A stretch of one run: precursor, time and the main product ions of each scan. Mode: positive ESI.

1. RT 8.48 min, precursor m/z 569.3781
[501.455,43];[479.995,40];[436.877,42];[421.196,46];[362.929,46];[350.897,42];[305.200,40];[288.915,43];[278.902,44];[235.123,41];[226.951,100];[133.100,39].

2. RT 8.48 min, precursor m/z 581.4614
[579.356,38];[550.291,34];[508.292,100];[495.267,53];[494.269,31];[479.239,79];[477.257,31];[465.242,31];[422.234,51];[421.238,83];[420.232,31];[371.235,38];[293.206,31];[243.942,30].

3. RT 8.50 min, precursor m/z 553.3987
[551.626,50];[551.345,100];[550.641,64];[529.171,40];[486.875,42];[419.178,50];[397.083,41];[383.195,49];[365.271,51];[327.203,41];[283.165,44];[226.970,52];[135.051,42];[133.978,40].

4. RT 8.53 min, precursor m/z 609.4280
[607.394,77];[606.898,73];[606.404,90];[591.267,58];[579.772,63];[578.872,62];[553.230,66];[550.258,76];[508.739,71];[497.493,59];[471.191,71];[290.931,54];[226.955,100];[158.968,60].

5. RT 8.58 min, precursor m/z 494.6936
[489.818,58];[445.675,62];[437.422,54];[426.895,54];[424.894,100];[356.923,54];[311.169,65];[305.808,53];[288.920,68];[242.281,58];[235.132,60];[226.948,58];[221.935,53];[197.022,64].

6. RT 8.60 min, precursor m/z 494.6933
[464.361,53];[424.897,61];[399.883,44];[362.918,42];[290.239,49];[288.922,67];[264.094,43];[242.301,46];[226.949,100];[220.931,42];[206.806,49];[177.111,44];[155.113,51];[153.058,43].

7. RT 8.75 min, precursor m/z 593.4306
[534.265,34];[533.255,100];[505.225,54];[468.100,26];[463.184,24];[461.237,34];[431.176,24];[379.202,24];[314.936,26];[270.981,31];[262.922,28];[226.951,24];[159.965,24];[158.965,24].

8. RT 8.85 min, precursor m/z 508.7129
[474.306,67];[471.788,75];[467.368,87];[464.516,67];[395.847,69];[392.805,100];[310.306,79];[306.892,67];[280.256,72];[273.183,69];[198.107,66];[165.102,93];[158.968,75];[142.084,84].

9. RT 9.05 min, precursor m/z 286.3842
[284.296,100];[268.296,3];[196.021,2];[116.110,3];[102.091,3].

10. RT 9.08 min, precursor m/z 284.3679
[259.087,54];[243.874,59];[243.256,71];[243.002,58];[192.822,62];[180.218,54];[172.168,100];[169.086,55];[155.138,59];[137.098,58];[127.057,72];[116.108,61];[109.097,59];[99.084,65].

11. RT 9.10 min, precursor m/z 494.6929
[492.358,36];[470.268,34];[446.112,36];[362.923,51];[329.183,31];[289.941,29];[288.922,67];[282.910,33];[242.282,31];[226.949,100];[213.172,31];[199.125,30];[199.080,31];[166.095,33].

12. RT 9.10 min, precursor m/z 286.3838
[284.293,100];[284.237,9];[266.181,6];[259.988,9];[255.242,7];[244.263,8];[232.807,7];[220.928,6];[219.839,8];[175.007,8];[174.904,6];[165.125,6];[139.118,8];[126.094,6].

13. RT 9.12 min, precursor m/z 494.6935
[492.550,44];[459.299,33];[453.789,34];[425.162,37];[362.926,71];[288.923,67];[271.318,33];[270.314,64];[242.287,39];[231.195,34];[226.951,100];[202.098,39];[185.136,74];[158.970,41].

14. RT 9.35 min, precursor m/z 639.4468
[639.453,60];[593.343,47];[579.262,90];[561.249,57];[553.272,49];[508.286,72];[507.336,53];[466.234,70];[464.830,49];[422.237,51];[421.239,67];[332.302,50];[288.918,77];[226.954,100].

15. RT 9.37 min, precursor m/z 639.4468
[621.268,28];[595.297,32];[579.255,30];[553.276,33];[552.276,100];[536.267,35];[535.273,35];[508.286,29];[507.267,31];[504.247,28];[503.240,42];[451.216,42];[362.925,29];[158.964,28].

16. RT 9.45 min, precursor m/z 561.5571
[559.574,49];[559.520,36];[559.380,64];[527.315,39];[457.221,36];[408.762,39];[355.988,34];[333.201,44];[288.919,100];[286.924,38];[226.950,74];[220.937,36];[217.775,37];[158.965,36].

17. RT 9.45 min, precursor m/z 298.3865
[283.161,5];[258.273,10];[257.267,21];[256.261,100];[242.162,5];[241.883,6];[238.244,5];[221.100,9];[220.937,5];[205.070,5];[175.811,9];[109.101,6];[95.104,5].

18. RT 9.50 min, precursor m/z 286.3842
[284.327,45];[284.290,51];[277.180,44];[222.896,46];[220.937,100];[209.833,41];[175.152,46];[164.060,54];[156.892,43];[113.132,45];[111.119,46];[91.940,56].

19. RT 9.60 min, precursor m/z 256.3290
[245.175,72];[239.153,67];[238.200,93];[233.035,91];[231.053,83];[215.886,81];[211.205,67];[188.992,65];[188.094,93];[144.005,65];[137.098,72];[104.075,100];[97.111,78];[53.951,69].

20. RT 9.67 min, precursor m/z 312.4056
[310.319,100];[309.298,32];[300.905,28];[273.930,28];[270.280,28];[260.881,32];[249.917,35];[243.036,38];[236.137,30];[232.898,33];[220.940,28];[174.939,28];[173.130,35];[142.922,33].

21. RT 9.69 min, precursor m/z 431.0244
[412.338,7];[369.295,8];[362.923,13];[340.355,7];[320.865,7];[311.296,12];[270.274,8];[226.951,100];[211.150,7];[169.127,8];[167.102,8];[158.969,12];[148.000,8];[98.060,7].

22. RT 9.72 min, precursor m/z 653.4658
[651.417,51];[636.283,52];[635.288,62];[634.893,48];[620.912,86];[574.973,48];[567.287,100];[566.285,65];[550.296,47];[504.242,60];[503.246,68];[467.241,57];[448.254,56];[358.779,51].

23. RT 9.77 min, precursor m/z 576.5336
[574.394,100];[573.905,83];[573.864,50];[565.377,48];[547.346,44];[541.247,46];[540.349,50];[528.303,45];[480.502,44];[371.176,51];[278.182,50];[226.950,47];[213.147,41];[158.963,46].

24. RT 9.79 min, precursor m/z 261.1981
[259.279,100];[259.168,29];[259.142,27];[259.074,30];[247.123,25];[235.893,30];[219.098,40];[191.110,35];[181.087,27];[180.950,30];[166.162,30];[135.003,28];[109.103,38];[62.903,32].

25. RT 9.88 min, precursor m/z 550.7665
[548.426,51];[548.333,100];[542.381,49];[536.991,57];[530.862,70];[468.216,54];[436.969,49];[352.816,49];[310.314,49];[284.301,62];[276.162,55];[188.099,55];[185.133,55];[133.097,55].

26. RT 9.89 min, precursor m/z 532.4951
[530.844,16];[530.528,100];[530.387,24];[530.308,10];[492.814,10];[485.307,11];[314.245,13];[264.273,12];[226.951,20];[210.111,13];[188.102,10];[144.074,21];[107.969,11];[98.991,12].

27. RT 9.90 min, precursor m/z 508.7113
[493.273,26];[468.837,24];[421.207,38];[356.852,28];[321.285,25];[317.754,25];[296.788,30];[285.295,25];[270.316,41];[257.259,31];[256.261,100];[222.947,30];[220.258,34];[210.032,24].

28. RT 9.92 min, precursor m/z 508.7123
[506.538,72];[492.544,65];[465.174,55];[442.871,42];[327.273,48];[297.687,43];[284.325,44];[284.297,100];[270.315,62];[256.261,80];[242.931,47];[226.952,46];[166.088,44];[163.000,44].

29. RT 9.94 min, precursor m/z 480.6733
[478.559,67];[478.491,79];[465.457,64];[461.486,97];[460.488,100];[456.099,69];[440.132,73];[436.878,64];[433.744,76];[327.968,90];[284.295,69];[255.287,64];[233.190,66];[228.183,70].

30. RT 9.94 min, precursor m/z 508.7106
[503.320,63];[481.274,72];[451.796,61];[441.314,63];[371.173,67];[353.216,63];[284.296,100];[282.315,79];[276.154,61];[256.295,100];[256.266,86];[210.122,76];[187.004,85];[102.073,71].

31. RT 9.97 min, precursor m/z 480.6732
[478.532,49];[478.495,100];[477.967,37];[477.171,36];[468.005,41];[446.012,34];[445.798,38];[441.306,37];[426.876,40];[329.237,40];[327.168,35];[242.283,38];[216.925,34];[149.065,36].

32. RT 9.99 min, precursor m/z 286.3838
[284.297,100];[249.251,53];[243.887,50];[243.179,42];[158.963,40].

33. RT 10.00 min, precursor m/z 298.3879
[296.291,100];[287.200,94];[283.172,83];[277.727,79];[263.216,98];[262.226,79];[258.276,83];[256.261,77];[162.046,73];[137.056,75].

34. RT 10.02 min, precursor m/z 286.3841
[284.296,84];[283.859,75];[268.306,100];[261.865,67];[243.887,65];[218.919,67];[196.107,80];[135.938,93];[111.118,82].

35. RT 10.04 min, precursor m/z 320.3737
[318.218,44];[318.158,100];[297.865,62];[283.252,51];[277.207,48];[277.137,46];[277.111,46];[275.883,49];[255.933,48];[252.878,57];[185.890,51];[184.889,46];[131.071,57].

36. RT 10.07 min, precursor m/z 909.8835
[908.084,24];[852.743,27];[838.817,26];[702.858,62];[634.878,36];[566.889,47];[498.900,55];[496.606,24];[430.916,58];[385.247,26];[362.922,33];[294.935,23];[227.957,61];[226.952,100].

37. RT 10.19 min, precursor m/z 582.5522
[579.914,72];[571.402,78];[447.910,59];[446.887,77];[444.866,66];[408.311,52];[389.861,52];[379.915,68];[378.906,78];[329.201,57];[243.182,59];[233.175,62];[226.953,100];[186.123,56].

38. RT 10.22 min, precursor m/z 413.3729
[411.475,38];[410.469,100];[410.393,12];[372.164,8];[347.202,8];[317.055,11];[303.129,9];[301.202,9];[301.140,33];[283.869,8];[226.045,9];[200.112,8];[190.014,8];[171.006,13].

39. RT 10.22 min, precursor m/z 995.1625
[604.773,2];[524.603,14];[523.599,41];[522.597,100];[521.587,4];[518.394,3];[481.560,2];[456.843,2];[382.845,2];[362.915,3];[226.950,6];[206.815,2];[184.898,2];[158.962,3].

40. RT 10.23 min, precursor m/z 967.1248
[517.230,5];[498.918,7];[497.563,6];[496.572,13];[496.307,33];[495.568,33];[495.298,100];[494.566,100];[430.914,7];[424.896,6];[388.841,6];[352.909,6];[311.956,6];[226.946,14].

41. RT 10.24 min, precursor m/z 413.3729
[411.478,27];[411.307,12];[410.470,100];[399.702,11];[392.715,10];[379.749,11];[372.160,20];[371.166,17];[367.207,11];[349.174,11];[338.351,10];[301.147,20];[186.221,10];[109.101,14].

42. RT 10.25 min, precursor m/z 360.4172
[358.094,26];[357.834,21];[321.029,19];[292.955,22];[249.110,32];[226.949,100];[190.898,19];[158.964,84];[104.083,25].

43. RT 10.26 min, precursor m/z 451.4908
[449.201,28];[433.400,30];[414.286,48];[414.261,25];[413.266,100];[385.172,26];[352.805,34];[312.885,37];[306.889,28];[189.017,36];[184.890,32];[178.018,31].

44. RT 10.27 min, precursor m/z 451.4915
[448.343,86];[413.258,59];[378.787,66];[336.913,68];[318.907,61];[314.859,78];[306.317,70];[243.946,95];[200.202,61];[128.106,100];[123.114,88].

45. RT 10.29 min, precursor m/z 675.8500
[673.507,7];[672.436,4];[404.913,5];[340.349,8];[339.343,16];[338.381,5];[338.341,100];[321.312,12];[303.305,7];[253.272,4];[207.210,6];[200.950,4];[163.146,4];[109.101,4].

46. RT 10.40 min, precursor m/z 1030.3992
[1026.764,8];[995.347,7];[975.640,8];[901.292,7];[895.209,7];[677.875,7];[566.896,7];[524.608,16];[523.605,35];[522.667,9];[522.594,100];[486.789,7];[430.908,8];[226.952,14].

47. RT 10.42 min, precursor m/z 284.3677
[263.058,98];[240.231,71];[228.231,74];[218.772,93];[216.924,72];[205.082,76];[162.028,76];[159.920,76];[149.133,76];[142.167,95];[118.890,79];[117.089,74];[97.103,78];[44.967,100].

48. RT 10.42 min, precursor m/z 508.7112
[506.558,54];[505.813,47];[499.844,59];[471.805,59];[438.234,50];[413.304,50];[373.082,53];[306.898,100];[284.290,66];[257.261,77];[256.262,47];[230.893,46];[226.951,47];[116.105,53].

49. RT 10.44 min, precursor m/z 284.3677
[280.923,59];[266.281,100];[261.901,58];[255.020,70];[238.873,57];[198.233,61];[186.843,57];[161.044,68];[150.094,64];[127.167,59];[127.131,62];[109.090,58];[95.084,64];[70.901,58].

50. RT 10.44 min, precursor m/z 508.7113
[506.560,97];[493.543,61];[413.264,39];[306.893,100];[285.293,42];[284.292,80];[270.320,39];[257.264,44];[256.297,84];[256.263,85];[240.243,46];[226.954,44];[173.156,46];[102.095,44].

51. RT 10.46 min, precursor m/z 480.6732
[464.514,71];[446.378,64];[432.137,58];[401.772,63];[373.220,85];[289.082,62];[270.307,66];[258.303,58];[254.289,96];[244.300,71];[242.277,100];[185.025,74];[158.071,60];[96.092,60].

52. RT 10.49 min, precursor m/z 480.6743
[473.311,53];[472.298,63];[449.874,53];[441.292,77];[413.265,63];[407.171,57];[399.272,54];[286.281,53];[255.220,56];[243.294,92];[232.125,62];[226.949,56];[195.094,52];[184.889,100].

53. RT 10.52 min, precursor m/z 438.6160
[435.295,57];[406.224,68];[374.190,62];[371.166,100];[360.329,38];[301.174,45];[270.320,58];[253.875,65];[242.283,66];[214.252,58];[181.189,66];[101.008,82].

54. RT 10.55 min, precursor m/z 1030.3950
[878.295,12];[525.613,13];[524.601,15];[523.598,60];[522.595,100];[508.578,13];[499.128,10];[495.569,10];[494.558,16];[352.805,14];[320.856,9];[263.132,11];[226.951,15];[158.962,17].

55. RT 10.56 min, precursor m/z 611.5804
[609.941,40];[609.443,25];[602.719,25];[600.418,30];[576.377,25];[530.526,28];[472.909,40];[398.668,26];[336.927,35];[277.185,23];[245.116,24];[226.951,100];[173.156,46];[158.964,29].

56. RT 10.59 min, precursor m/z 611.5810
[609.101,38];[608.938,58];[576.886,40];[569.751,37];[473.930,37];[430.910,40];[372.295,35];[359.254,37];[336.932,43];[301.218,67];[277.187,40];[226.951,100];[158.966,62];[122.095,51].

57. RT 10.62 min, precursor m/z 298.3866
[296.189,34];[279.132,33];[252.887,30];[249.022,25];[240.231,24];[238.907,32];[226.260,30];[217.890,45];[189.083,29];[185.886,32];[184.888,100];[160.971,36];[129.002,25];[90.972,25].

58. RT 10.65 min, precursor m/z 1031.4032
[698.867,7];[615.842,7];[605.909,8];[524.604,10];[523.598,28];[522.595,100];[495.580,9];[494.562,7];[433.860,7];[362.926,11];[320.861,7];[294.937,7];[268.964,9];[226.953,22].

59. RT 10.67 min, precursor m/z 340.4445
[338.341,100];[322.313,28];[303.306,46];[302.146,23];[282.275,23];[279.192,27];[227.090,24];[226.213,41];[223.209,28];[205.085,32];[170.153,25];[123.116,23];[121.098,22];[120.090,24].

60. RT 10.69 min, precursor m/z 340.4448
[338.344,100];[321.313,21];[315.166,17];[303.298,12];[282.275,18];[272.966,15];[266.269,12];[265.244,15];[223.206,12];[198.177,13];[186.186,19];[177.162,14];[164.147,13];[139.112,21].

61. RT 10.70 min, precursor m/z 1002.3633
[1000.655,9];[522.623,8];[522.587,14];[496.571,9];[495.569,42];[494.566,100];[456.830,10];[430.915,9];[388.864,8];[363.938,8];[320.882,8];[226.951,30];[210.079,8];[72.965,8].

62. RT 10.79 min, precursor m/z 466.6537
[464.518,49];[464.281,29];[411.857,27];[410.772,29];[400.800,29];[362.931,42];[357.153,26];[329.120,28];[267.224,26];[252.873,28];[243.936,36];[226.951,100];[158.966,32];[90.974,28].

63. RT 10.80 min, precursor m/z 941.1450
[831.083,9];[770.848,9];[634.876,11];[523.605,32];[522.599,100];[498.894,13];[494.565,22];[488.899,10];[438.502,21];[420.887,10];[362.926,16];[332.208,11];[226.953,52];[208.958,12].

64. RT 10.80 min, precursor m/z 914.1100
[911.581,14];[831.283,12];[608.944,12];[522.834,11];[495.566,82];[494.564,100];[431.939,12];[430.907,14];[362.932,16];[294.933,11];[227.954,11];[226.948,30];[196.021,11];[170.912,15].

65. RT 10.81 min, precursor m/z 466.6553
[464.299,51];[463.497,51];[427.222,59];[397.232,55];[330.998,64];[329.118,60];[270.313,57];[265.959,100];[244.739,55];[242.285,93];[205.755,53];[197.081,52];[158.964,55];[111.118,57].

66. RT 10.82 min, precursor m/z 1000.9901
[932.747,12];[864.747,11];[693.852,13];[524.824,13];[522.591,14];[497.591,11];[495.568,37];[494.565,100];[430.932,16];[388.852,13];[362.928,16];[335.662,13];[226.952,37];[158.964,15].

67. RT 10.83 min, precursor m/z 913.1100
[911.548,11];[724.632,9];[523.591,12];[522.591,13];[502.789,10];[496.568,23];[495.568,42];[494.565,100];[409.293,11];[377.391,10];[321.867,10];[321.157,10];[226.951,42];[158.963,15].

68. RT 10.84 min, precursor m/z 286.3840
[284.294,100];[284.157,4];[283.882,4];[277.163,4];[268.299,4];[247.876,4];[245.884,6];[245.156,4];[243.889,4];[218.922,5];[215.088,4];[204.248,5];[204.080,4];[158.965,5].

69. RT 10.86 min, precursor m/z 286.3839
[284.295,100];[284.154,5];[281.070,4];[274.319,4];[232.874,4];[230.862,5];[220.935,4];[210.887,4];[204.874,5];[200.948,4];[200.199,5];[189.137,5];[184.890,5];[113.130,5].

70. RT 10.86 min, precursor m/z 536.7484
[534.844,48];[534.577,50];[533.296,49];[521.507,54];[520.507,100];[492.523,49];[372.160,54];[350.383,53];[336.933,59];[284.301,89];[265.962,58];[264.271,60];[262.848,49];[252.266,49].

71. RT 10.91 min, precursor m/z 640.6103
[638.369,78];[561.400,52];[523.599,49];[482.755,50];[472.895,60];[470.851,50];[339.248,64];[320.865,52];[315.290,55];[272.191,57];[272.158,60];[231.189,51];[226.949,100];[158.962,51].

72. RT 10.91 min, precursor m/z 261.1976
[259.284,100];[259.200,65];[259.155,68];[259.126,45];[259.080,55];[193.115,48];[192.902,51];[190.121,68];[180.948,53];[178.986,47];[149.094,51];[135.003,53];[117.107,51].

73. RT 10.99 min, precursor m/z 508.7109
[506.529,100];[506.024,24];[475.304,29];[471.797,25];[464.537,23];[442.304,28];[439.148,35];[431.658,30];[371.168,44];[306.896,23];[270.316,36];[230.941,24];[226.946,68];[146.116,25].

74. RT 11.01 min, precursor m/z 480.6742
[478.777,32];[478.523,30];[477.267,26];[442.298,45];[441.297,100];[398.906,30];[345.296,29];[288.342,29];[279.997,28];[242.289,28];[229.918,27];[226.955,40];[179.005,28];[158.968,26].

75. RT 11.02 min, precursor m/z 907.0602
[904.572,16];[900.858,12];[770.852,43];[702.860,16];[634.878,37];[566.884,23];[534.592,12];[509.225,10];[498.900,14];[494.565,13];[430.918,50];[427.917,12];[362.925,31];[226.953,100].

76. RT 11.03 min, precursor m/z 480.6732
[478.311,37];[474.302,46];[470.458,40];[459.321,36];[442.299,52];[441.292,100];[371.161,48];[362.971,35];[341.968,36];[282.345,38];[254.285,46];[252.877,53];[186.886,39];[165.094,37].

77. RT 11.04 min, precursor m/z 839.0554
[797.517,11];[770.879,12];[702.869,13];[634.884,13];[566.892,31];[498.896,17];[430.914,23];[388.864,10];[363.775,10];[362.926,31];[294.939,14];[249.157,10];[226.952,100];[158.963,23].

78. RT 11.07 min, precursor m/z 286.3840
[284.333,23];[284.295,100];[284.255,30];[268.305,37];[268.041,38];[253.101,35];[245.116,39];[218.910,34];[149.014,31];[113.147,48].

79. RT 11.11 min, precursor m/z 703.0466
[701.404,10];[669.458,7];[634.866,12];[566.890,22];[554.027,7];[498.894,8];[432.918,11];[430.912,45];[393.295,7];[362.923,23];[228.965,8];[226.950,100];[158.964,38];[91.981,7].

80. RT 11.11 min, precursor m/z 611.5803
[609.760,59];[609.680,89];[608.682,52];[572.576,74];[540.891,49];[455.508,51];[446.874,55];[406.953,55];[404.917,79];[313.297,53];[230.926,49];[226.952,100];[200.957,96];[158.971,56].

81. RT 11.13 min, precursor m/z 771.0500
[702.865,8];[634.875,30];[567.899,10];[566.889,29];[499.906,7];[498.901,77];[456.840,12];[431.918,7];[430.914,78];[362.925,48];[226.952,100];[211.176,7];[184.893,11];[158.964,29].

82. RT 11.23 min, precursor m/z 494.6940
[362.927,22];[270.314,36];[242.283,41];[226.951,100].

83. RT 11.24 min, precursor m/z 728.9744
[727.460,19];[703.598,10];[687.435,13];[686.439,51];[685.434,100];[592.808,15];[422.909,9];[420.879,8];[388.846,9];[386.854,8];[252.876,13];[250.163,10];[226.951,25];[192.140,10].

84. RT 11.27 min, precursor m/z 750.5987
[748.854,11];[747.849,33];[747.496,21];[746.842,22];[712.385,18];[711.377,45];[710.384,31];[709.377,100];[693.355,12];[686.790,10];[685.434,11];[447.902,11];[226.950,25];[158.964,12].

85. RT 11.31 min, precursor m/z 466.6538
[464.766,70];[464.519,100];[463.274,61];[430.898,55];[428.238,54];[425.262,54];[390.333,68];[376.947,55];[296.319,54];[280.290,64];[254.292,62];[242.277,55];[226.951,58];[184.890,51].

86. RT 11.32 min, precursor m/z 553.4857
[551.628,7];[551.396,9];[551.351,12];[550.626,33];[543.382,5];[499.283,8];[498.281,44];[498.075,5];[497.279,100];[441.219,9];[340.354,4];[311.293,5];[298.350,5];[130.155,4].

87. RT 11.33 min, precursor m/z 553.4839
[551.719,2];[551.633,7];[551.358,5];[550.625,10];[500.295,3];[499.288,7];[498.282,35];[497.280,100];[441.220,5].

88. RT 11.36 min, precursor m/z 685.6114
[683.707,37];[683.431,75];[634.871,59];[603.932,30];[515.901,33];[497.272,36];[484.861,27];[445.304,100];[430.921,39];[355.347,31];[346.780,30];[345.252,29];[226.952,92];[176.131,28].

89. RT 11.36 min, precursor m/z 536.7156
[534.563,41];[533.576,50];[520.583,42];[512.319,22];[494.525,53];[454.813,21];[453.791,42];[305.236,22];[284.338,37];[284.294,100];[266.324,21];[256.263,21];[226.949,21];[127.145,21].

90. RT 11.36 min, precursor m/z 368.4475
[366.241,9];[366.151,10];[349.346,10];[329.241,9];[327.343,14];[326.342,51];[308.330,16];[301.178,12];[284.328,10];[282.315,100];[279.265,9];[254.874,10];[184.886,9];[182.162,10].

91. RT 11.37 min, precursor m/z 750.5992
[748.860,11];[747.853,42];[747.498,10];[746.848,28];[736.653,10];[712.378,35];[711.381,52];[710.380,33];[709.379,100];[685.430,9];[669.959,9];[502.357,9];[430.911,13];[226.951,28].

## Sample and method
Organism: Cyanobacteria
Mass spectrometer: maXis
Preparation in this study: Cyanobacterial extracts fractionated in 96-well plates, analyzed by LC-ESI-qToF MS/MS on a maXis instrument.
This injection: method: LC-ESI-qToF MS/MS, maXis
Project: Cyanobacteria
MassIVE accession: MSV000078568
